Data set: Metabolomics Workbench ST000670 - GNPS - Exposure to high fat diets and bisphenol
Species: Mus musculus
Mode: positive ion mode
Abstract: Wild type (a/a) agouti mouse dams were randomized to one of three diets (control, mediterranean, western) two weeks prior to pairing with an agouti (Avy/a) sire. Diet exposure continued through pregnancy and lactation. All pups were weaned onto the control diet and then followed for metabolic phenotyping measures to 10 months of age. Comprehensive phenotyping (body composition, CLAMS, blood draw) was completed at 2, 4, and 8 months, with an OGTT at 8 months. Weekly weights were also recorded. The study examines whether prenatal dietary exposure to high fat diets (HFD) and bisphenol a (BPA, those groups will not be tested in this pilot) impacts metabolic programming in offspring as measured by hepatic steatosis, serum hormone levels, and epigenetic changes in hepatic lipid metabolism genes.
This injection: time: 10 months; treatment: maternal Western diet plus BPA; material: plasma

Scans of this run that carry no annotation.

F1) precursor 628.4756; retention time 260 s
430.389|999
177.090|733
569.358|463
415.233|153
297.277|137
611.431|116
174.147|99
133.064|73
610.443|56
453.359|50
430.245|48
355.209|39
374.231|36
355.071|35
626.479|30
439.346|28
626.451|27
119.085|27
156.138|26
412.376|25
384.328|24
371.101|21
530.484|21

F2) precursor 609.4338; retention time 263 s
609.433|999
606.451|485
549.376|351
588.449|57
184.073|37
377.229|28
405.261|27
352.250|24
334.242|23
592.461|19
355.282|15
369.389|12
195.098|11
383.281|11
355.247|9
571.441|8
591.472|8
607.471|7
574.440|7
437.293|7
570.470|6

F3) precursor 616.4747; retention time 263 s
557.163|999
609.433|991
549.376|395
616.475|372
581.439|258
411.346|181
455.334|180
498.151|146
483.365|138
227.127|101
606.446|100
558.164|83
371.241|74
599.453|64
343.212|43
405.262|39
614.205|39

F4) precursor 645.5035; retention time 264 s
616.174|999
645.502|220
557.162|210
617.181|83
616.470|47
498.147|39
59.063|30
581.442|29
483.365|23
455.334|22
411.344|14
609.427|13

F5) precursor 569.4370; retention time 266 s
565.407|999
569.436|115
355.250|108
383.279|93
355.284|86
383.316|84
543.425|72
525.409|62
565.343|47
483.344|44
534.414|40
365.226|30
383.331|29
565.459|26
566.419|24
504.114|22
396.896|20
393.266|20
380.263|19
356.064|19
563.582|18
560.445|18
467.209|16
413.272|15
258.276|15
119.085|14
300.056|13
405.298|12
240.243|12
424.377|10
420.991|10
184.090|10

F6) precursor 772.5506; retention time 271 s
338.341|999
772.547|533
321.314|249
675.672|159
303.303|144
184.073|102
616.173|66
268.262|17
254.247|17
240.230|16
149.131|15
135.116|14
163.146|13
282.278|13
198.184|12
219.207|12
435.347|12
226.217|11

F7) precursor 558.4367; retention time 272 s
344.349|999
558.439|462
396.394|323
369.262|263
396.329|177
338.342|122
338.353|102
396.257|100
355.283|98
327.069|67
155.142|65
321.317|60
397.298|44
396.366|44
321.330|40
396.351|29
383.315|29
123.120|25
59.051|23
151.110|18
149.134|18
541.412|17

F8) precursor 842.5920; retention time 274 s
413.266|999
842.590|743
750.597|173
824.572|173
184.073|165
360.322|75
452.380|20
301.142|17
750.445|16
411.944|11

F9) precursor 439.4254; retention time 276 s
436.327|999
394.298|506
102.091|347
102.128|327
391.285|318
439.425|219
338.341|214
149.024|109
392.285|106
419.168|85
412.306|76
239.147|70
436.402|57
416.313|54
422.358|46
398.298|43
321.316|42
376.296|38
279.161|38
167.033|36
240.160|35
397.296|34
101.110|30
390.260|28
60.046|28
350.221|25
60.085|23
184.081|23
292.988|23
397.344|19
240.150|17
173.041|17
250.976|16
404.332|15
396.311|15
377.024|15

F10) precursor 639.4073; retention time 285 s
622.311|999
566.249|500
510.187|391
509.184|249
454.126|140
565.248|140
336.181|127
621.309|112
453.122|105
335.177|104
623.363|100
623.938|95
279.115|89
624.133|80
272.210|76
280.118|73
223.052|72
624.322|62
271.206|62
623.772|45
224.055|43
620.323|39
623.732|34
624.527|32
215.143|29
623.576|26
398.063|26
397.060|25
216.146|23
434.157|20
433.154|14
297.125|14
241.062|13
242.199|12
244.178|11
243.174|11

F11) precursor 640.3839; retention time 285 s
623.315|999
567.255|207
511.192|200
510.189|170
622.314|106
566.252|66
454.126|55
455.129|40
509.184|36
336.181|31
223.052|30
280.118|29
279.115|26
453.122|24
224.055|21
335.177|20
337.184|20
272.209|19
271.205|14
621.320|13
281.121|12
398.063|10

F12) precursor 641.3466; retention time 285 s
624.320|999
623.317|223
511.191|190
641.346|133
568.256|107
512.194|104
567.253|91
510.188|87
455.129|59
454.124|38
223.051|24
280.117|20
224.055|20
336.180|20
279.114|17
456.129|17
337.184|17
281.120|16
272.209|16
566.250|16
509.187|15
225.057|13
622.313|13
453.124|12
335.177|12
273.212|11

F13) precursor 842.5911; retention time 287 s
842.590|999
722.428|553
621.308|462
184.073|192
824.576|75
509.183|47
742.502|35
565.248|34
433.153|21
702.458|17
453.120|15
335.176|9
839.875|8
223.052|7
806.566|6
279.112|6
722.290|6

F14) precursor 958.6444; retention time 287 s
621.310|999
842.589|657
958.642|460
565.247|103
184.072|70
509.186|67
722.427|65
824.577|48
742.503|25
335.178|24
338.340|23
271.207|14
453.118|11

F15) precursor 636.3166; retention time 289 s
619.296|999
621.308|937
509.188|228
565.247|171
619.479|115
636.325|108
337.154|82
453.120|58
335.178|57
265.096|31
601.490|25
281.089|17
271.203|17
219.174|15
265.104|11
223.051|10

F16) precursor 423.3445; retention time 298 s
413.268|999
391.286|124
423.346|120
301.142|80
149.025|77
165.090|40
373.316|36
151.077|35
279.200|28
391.339|28
279.159|26
177.092|25
167.033|24
251.163|24
307.220|22
405.329|21
265.185|20
163.075|18
71.086|18
179.105|17
321.244|16
303.232|15
209.079|15
191.069|15
229.159|13
205.121|13
247.168|12
57.072|12
391.316|12
191.104|12
233.147|11
219.134|10

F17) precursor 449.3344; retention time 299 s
59.062|999
413.265|511
436.342|437
445.367|402
391.285|369
449.336|262
427.361|167
417.377|165
385.344|135
399.363|97
445.329|84
165.092|83
149.024|79
403.353|79
445.306|77
189.124|67
423.349|67
419.345|66
235.172|62
259.230|52
445.395|51
231.172|49
396.319|48
137.057|47
203.191|46
345.332|45
189.089|33
335.119|30
137.049|28
184.070|22
177.126|22
161.151|21
307.290|14

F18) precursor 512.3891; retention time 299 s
478.389|999
436.343|308
417.364|220
478.345|205
435.348|179
478.449|153
327.203|136
445.368|136
407.349|108
449.359|68
449.392|68
449.336|55
89.061|51
216.145|47
211.107|47
430.243|22
399.365|21
177.116|14
125.058|12

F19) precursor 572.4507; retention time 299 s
572.452|999
383.280|542
383.314|459
478.394|302
411.306|260
445.395|180
355.249|175
436.341|142
512.407|131
435.350|121
411.324|102
417.377|95
413.266|79
512.332|70
449.342|66
155.140|65
400.224|62
512.362|53
512.462|53
478.369|51
478.438|51
512.421|44
478.459|42
183.182|42
173.119|41
57.071|35
391.295|31
386.888|30
327.208|28
211.139|22
512.383|18
109.103|16
386.690|15
379.356|15
375.329|15

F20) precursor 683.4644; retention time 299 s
683.466|999
572.455|227
383.280|177
623.317|166
383.315|120
59.062|118
643.293|114
512.408|63
411.312|59
478.388|45
449.344|41
567.258|40
355.249|36
512.329|36
511.202|25
414.287|19
494.389|19
407.357|16
494.411|14
641.214|12
623.177|12
467.381|11
648.473|9
299.173|8
445.365|8
355.228|8
435.343|8
327.209|7
643.252|6
616.175|6

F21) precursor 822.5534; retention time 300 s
822.565|999
683.463|633
804.551|222
184.073|214
623.323|61
572.456|59
604.340|40
383.319|33
383.277|32
763.492|32
478.391|31
610.275|24
643.279|22
494.404|20
572.471|20
411.309|20
643.295|19
623.423|17
623.265|15
617.175|15
639.492|14
683.590|14
621.309|12
683.566|12
386.175|12
616.183|12
643.324|11
623.294|11
666.323|10
623.529|10
622.317|10
618.173|10
512.409|9
683.140|9
467.375|9
819.947|9

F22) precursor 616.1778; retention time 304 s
616.176|999
354.373|317
557.163|121
284.294|38
498.150|16
614.207|9
599.433|7

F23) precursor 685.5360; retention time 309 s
675.544|999
685.535|492
184.073|490
616.175|108
59.062|105
644.297|52
657.533|26
617.177|24
675.430|23
124.999|12
557.164|10

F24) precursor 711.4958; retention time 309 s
685.537|999
711.491|598
675.543|505
644.296|114
59.062|77
616.180|72
651.138|46
685.471|25
676.239|21
686.216|18
685.436|13
675.429|13
657.541|13
683.339|12
675.409|12
184.070|11

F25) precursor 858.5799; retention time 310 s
782.569|999
858.573|925
673.518|227
184.072|142
711.490|79
697.527|65
59.062|61
685.541|39
638.462|30
488.395|30
782.501|20
599.495|20
723.484|16
387.289|15
711.540|13
783.364|12
782.462|11
514.453|11

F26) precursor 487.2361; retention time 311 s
458.418|999
417.161|364
461.397|251
429.376|215
325.308|202
487.239|189
413.266|184
461.296|116
165.031|58
177.094|55
401.376|49
147.116|34
174.147|32
165.088|31
361.095|29
401.328|28
427.349|22
207.140|20
131.084|20
149.094|19
147.019|19
303.235|18
301.133|18
159.116|18
156.139|17
195.098|15
174.162|14
383.367|14
305.033|12
233.152|11

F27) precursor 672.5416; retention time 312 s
672.543|999
516.431|632
558.470|362
558.434|340
493.349|320
529.430|139
558.372|137
529.412|81
637.524|69
529.389|63
501.385|55
483.400|54
308.263|54
368.910|47
655.525|47
521.373|28
655.442|16
655.464|16
541.392|14

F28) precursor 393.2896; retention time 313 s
149.023|999
391.287|205
167.033|107
150.027|60
151.029|47
279.155|34
353.359|34
191.069|24
209.080|23
121.030|23
261.148|17
71.087|13

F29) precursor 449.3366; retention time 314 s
59.062|999
391.283|757
149.022|605
436.344|523
449.334|363
417.150|148
167.033|140
279.159|130
261.148|78
436.365|70
436.314|58
419.310|56
393.299|55
393.334|55
419.173|42
209.081|40
279.180|35
417.170|28
394.126|27
167.052|18

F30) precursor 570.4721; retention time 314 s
524.371|999
509.322|683
570.466|344
449.347|285
184.070|254
461.411|169
436.344|164
524.401|154
100.112|123
417.168|92
297.241|58
391.276|44
506.362|38
524.500|26

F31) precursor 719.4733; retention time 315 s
630.447|999
616.178|751
571.369|434
557.159|145
219.174|141
719.474|114
702.445|103
676.233|72
184.073|65
425.390|40
616.508|28
524.386|24
616.469|22
617.184|19
496.276|19
630.601|17
630.166|17
614.177|17
449.331|15
630.511|13
617.168|13
614.223|13
571.340|12

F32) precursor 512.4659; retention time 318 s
327.252|999
488.394|402
299.222|375
512.469|370
383.318|149
355.281|141
327.201|58
85.029|46
155.143|44
453.394|32
471.332|26
271.188|25
133.086|16
151.095|15
177.115|12
144.104|11

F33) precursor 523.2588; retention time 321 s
523.261|999
159.079|690
352.356|659
159.020|174
107.048|140
216.977|123
131.086|112
215.088|104
253.124|85
145.064|61
144.056|61
117.070|52
370.330|46
132.136|39
133.062|31
131.050|25
121.058|21
131.161|17
129.076|16
271.149|16
115.065|16
159.101|12
115.053|10
262.256|8

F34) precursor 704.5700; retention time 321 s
704.571|999
184.073|381
625.519|380
523.265|193
185.077|126
186.077|125
339.291|50
352.353|43
625.377|27
187.079|23
125.001|19
625.435|18
159.078|15
235.192|11
702.317|9
617.181|9
285.008|6

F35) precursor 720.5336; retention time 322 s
707.565|999
704.566|510
648.494|308
621.346|190
524.501|179
616.180|177
184.073|155
625.528|87
558.509|78
617.179|76
523.273|73
707.432|47
518.487|47
540.493|42
185.076|36
707.325|36
703.565|36
678.143|36
707.375|30
313.140|28
186.075|28
720.532|27
494.493|20
708.456|18
707.455|18
668.165|18
280.264|17
500.471|15
185.089|12
707.946|12
707.407|12
706.554|12
705.335|12
647.462|12
524.529|10
518.515|10

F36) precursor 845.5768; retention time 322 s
845.580|999
838.480|330
824.577|199
824.514|89
219.175|44
806.568|42
838.548|35
784.589|21
838.626|20
564.342|20
784.563|15
184.072|14
765.486|11
662.482|11
346.174|11
786.502|10
787.598|9
724.539|9
785.471|9
217.158|9
784.531|9
824.636|9
564.363|8
413.268|7
707.577|7
787.574|7
632.337|6
648.510|6
758.574|6
625.523|5

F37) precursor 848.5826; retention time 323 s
845.578|999
848.576|690
838.479|117
219.173|69
789.506|68
184.075|44
824.509|38
824.576|29
632.336|28
662.476|23
665.503|22
789.532|21
553.348|21
775.473|21
220.176|19
564.356|18
799.505|17
824.538|16
846.568|13
758.574|13
346.176|12
741.522|12
838.621|12
688.390|11
785.541|11

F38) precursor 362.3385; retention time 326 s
340.356|999
362.338|739
340.388|105
320.172|29
277.002|27
163.076|16

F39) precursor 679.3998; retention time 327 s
621.345|999
666.374|217
340.357|95
59.063|93
415.177|36
619.186|36
649.344|35
593.282|16
184.072|16
565.243|14
509.190|13
279.127|12
666.559|12
433.152|12

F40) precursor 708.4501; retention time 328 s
701.558|999
184.073|382
88.113|29
621.341|22
683.540|10
